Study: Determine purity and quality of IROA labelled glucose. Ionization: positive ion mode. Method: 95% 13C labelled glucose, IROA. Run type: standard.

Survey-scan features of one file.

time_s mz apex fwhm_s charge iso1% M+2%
54 503.220 1.3e6 5 - - -
54 189.103 1.3e6 7 - - -
54 148.072 1.2e6 6 - - -
54 290.145 1.0e6 5 - - -
54 259.131 7.4e5 3 - - -
54 189.107 2.4e6 8 - - -
54 181.108 2.0e6 8 - - -
54 212.121 1.9e6 7 - - -
54 118.077 1.6e6 11 - - -
54 144.083 1.6e6 8 - - -
54 172.069 1.5e6 6 - - -
54 128.052 1.1e6 8 - - -
54 224.121 8.8e5 2 - - -
54 87.063 2.2e6 8 - - -
54 222.106 1.9e6 10 - - -
54 87.027 1.8e6 7 - - -
54 105.046 1.7e6 6 - - -
54 355.164 1.7e6 4 - - -
54 74.024 1.5e6 7 - - -
54 197.075 1.4e6 8 - - -
54 317.127 1.2e6 2 - - -
54 155.071 1.1e6 7 - - -
54 136.061 1.1e6 5 - - -
54 224.085 1.0e6 6 - - -
54 253.120 2.2e6 6 - - -
54 245.124 1.7e6 4 - - -
54 230.105 1.6e6 5 - - -
54 206.084 1.5e6 5 - - -
54 246.097 1.4e6 6 - - -
54 193.108 1.4e6 8 - - -
54 172.079 1.2e6 7 - - -
54 193.071 1.1e6 10 - - -
54 731.303 1.1e6 5 - - -
54 178.116 1.1e6 5 - - -
54 180.077 1.0e6 8 - - -
54 266.124 8.4e5 14 - - -
55 207.115 2.4e6 8 - - -
55 171.085 2.1e6 6 - - -
55 672.296 1.7e6 3 - - -
55 238.128 1.6e6 10 - - -
55 162.057 1.5e6 9 - - -
55 217.099 1.4e6 5 - - -
55 84.044 1.2e6 3 - - -
55 116.089 1.2e6 8 - - -
55 124.076 1.1e6 7 - - -
55 392.117 1.1e6 5 - - -
55 262.122 9.1e5 8 - - -
55 304.132 9.0e5 2 - - -
55 157.059 6.9e5 3 - - -
55 265.078 2.4e6 5 - - -
55 202.080 2.4e6 6 - - -
55 179.065 2.3e6 8 - - -
55 393.120 1.8e6 7 - - -
55 176.093 1.8e6 3 - - -
55 370.184 1.6e6 3 - - -
55 74.060 1.5e6 8 - - -
55 118.047 1.4e6 4 - - -
55 284.134 1.3e6 7 - - -
55 93.046 1.3e6 8 - - -
55 214.138 1.3e6 7 - - -
55 673.299 1.2e6 4 - - -
55 152.071 1.2e6 5 - - -
55 316.133 1.1e6 5 - - -
55 329.155 1.0e6 3 - - -
55 223.034 9.3e5 3 - - -
55 298.141 7.7e5 4 - - -
55 713.292 7.1e5 1 - - -
55 377.177 6.9e5 2 - - -
55 190.089 2.2e6 7 - - -
55 211.082 1.5e6 8 - - -
55 175.097 1.3e6 7 - - -
55 206.111 9.6e5 7 - - -
55 414.192 7.7e5 6 - - -
56 202.111 2.4e6 6 - - -
56 426.192 2.2e6 4 - - -
56 118.049 2.2e6 6 - - -
56 95.062 1.1e6 4 - - -
56 90.018 1.1e6 5 - - -
56 162.113 1.1e6 2 - - -
56 237.125 1.1e6 8 - - -
56 151.059 7.3e5 7 - - -
56 180.088 2.3e6 3 - - -
56 75.036 2.2e6 8 - - -
56 360.169 1.8e6 5 - - -
56 140.082 1.1e6 6 - - -
56 71.041 8.1e5 6 - - -
56 164.082 7.5e5 6 - - -
56 89.065 2.0e6 7 - - -
56 104.034 2.0e6 6 - - -
56 330.159 1.9e6 5 - - -
56 89.053 1.8e6 3 - - -
56 373.636 1.8e6 5 - - -
56 133.101 1.4e6 8 - - -
56 280.161 1.2e6 4 - - -
56 395.178 1.1e6 6 - - -
56 220.118 1.0e6 11 - - -
56 101.046 8.9e5 5 - - -
56 550.213 8.5e5 2 - - -
57 558.199 2.5e6 3 2 107 -
57 149.074 1.9e6 3 - - -
57 263.134 1.8e6 5 - - -
57 383.143 1.7e6 7 - - -
57 344.125 1.7e6 10 - - -
57 396.181 1.7e6 5 - - -
57 550.714 1.4e6 4 2 110 -
57 358.095 1.3e6 2 - - -
57 115.058 1.3e6 7 - - -
57 271.131 1.1e6 6 - - -
57 334.153 9.8e5 3 - - -
57 321.159 8.4e5 3 - - -
57 586.019 7.8e5 3 - - -
57 254.115 7.7e5 8 - - -
57 206.122 7.4e5 3 - - -
57 390.627 2.4e6 5 - - -
57 148.051 2.3e6 8 - - -
57 147.102 1.2e6 6 - - -
57 373.134 1.1e6 6 - - -
57 109.057 9.5e5 5 - - -
57 229.092 9.1e5 4 - - -
57 162.067 8.6e5 5 - - -
57 242.096 7.5e5 7 - - -
57 163.089 2.4e6 3 - - -
57 382.123 2.4e6 4 - - -
57 382.641 1.5e6 7 - - -
57 183.096 1.5e6 9 - - -
57 133.076 1.4e6 5 - - -
57 162.094 1.3e6 11 - - -
57 381.120 1.2e6 3 - - -
57 256.139 9.6e5 8 - - -
57 162.086 8.3e5 2 - - -
57 411.201 8.2e5 7 - - -
57 380.186 7.5e5 8 - - -
58 391.128 2.4e6 5 - - -
58 269.143 1.7e6 5 - - -
58 122.044 1.7e6 7 - - -
58 390.125 1.2e6 5 - - -
58 221.036 1.0e6 4 - - -
58 104.065 7.9e5 2 - - -
58 308.192 2.0e6 4 - - -
58 211.102 1.5e6 5 - - -
58 302.093 1.0e6 4 - - -
58 199.091 1.8e6 8 - - -
58 328.121 1.7e6 11 - - -
58 349.173 8.3e5 4 - - -
58 410.197 5.9e5 2 - - -
58 251.132 5.6e5 3 - - -
59 89.051 2.4e6 3 - - -
59 378.180 2.0e6 9 - - -
59 252.087 1.7e6 7 - - -
59 224.122 1.3e6 4 - - -
59 130.040 1.3e6 12 - - -
59 502.236 1.2e6 5 - - -
59 252.574 1.1e6 5 - - -
59 382.139 7.6e5 4 - - -
59 105.074 6.8e5 4 - - -
59 316.143 6.0e5 3 - - -
59 225.125 1.5e6 10 - - -
59 283.109 8.7e5 4 - - -
59 284.125 7.8e5 6 - - -
59 427.094 7.5e5 8 - - -
59 217.121 6.6e5 5 - - -
59 102.049 1.9e6 4 - - -
59 223.102 1.2e6 5 - - -
59 305.587 1.1e6 7 - - -
59 244.588 1.1e6 4 - - -
59 442.214 9.8e5 7 - - -
59 208.080 5.4e5 3 - - -
59 147.086 2.3e6 4 - - -
59 223.052 1.4e6 8 - - -
59 389.165 1.3e6 9 - - -
59 344.116 9.8e5 6 - - -
59 214.110 7.9e5 3 - - -
59 244.086 6.8e5 3 - - -
59 388.162 6.1e5 3 - - -
60 215.113 1.8e6 6 - - -
60 297.601 1.7e6 5 - - -
60 285.129 1.1e6 7 - - -
60 428.208 1.0e6 6 - - -
60 361.151 1.0e6 11 - - -
60 417.091 9.5e5 5 - - -
60 365.066 9.4e5 7 - - -
60 367.183 9.0e5 4 - - -
60 185.057 6.6e5 4 - - -
60 288.580 1.9e6 9 - - -
60 340.085 9.6e5 3 - - -
60 327.118 8.9e5 10 - - -
60 228.108 8.5e5 4 - - -
60 396.129 7.8e5 11 - - -
60 418.954 7.2e5 12 - - -
60 146.083 6.9e5 3 - - -
60 203.068 6.8e5 4 - - -
60 239.083 4.7e5 2 - - -
60 242.124 1.5e6 3 - - -
60 429.211 1.2e6 5 - - -
60 215.051 1.0e6 7 - - -
60 391.646 9.7e5 5 - - -
60 305.594 8.6e5 6 - - -
60 441.211 8.3e5 3 - - -
60 144.102 8.0e5 3 - - -
60 282.580 7.9e5 3 - - -
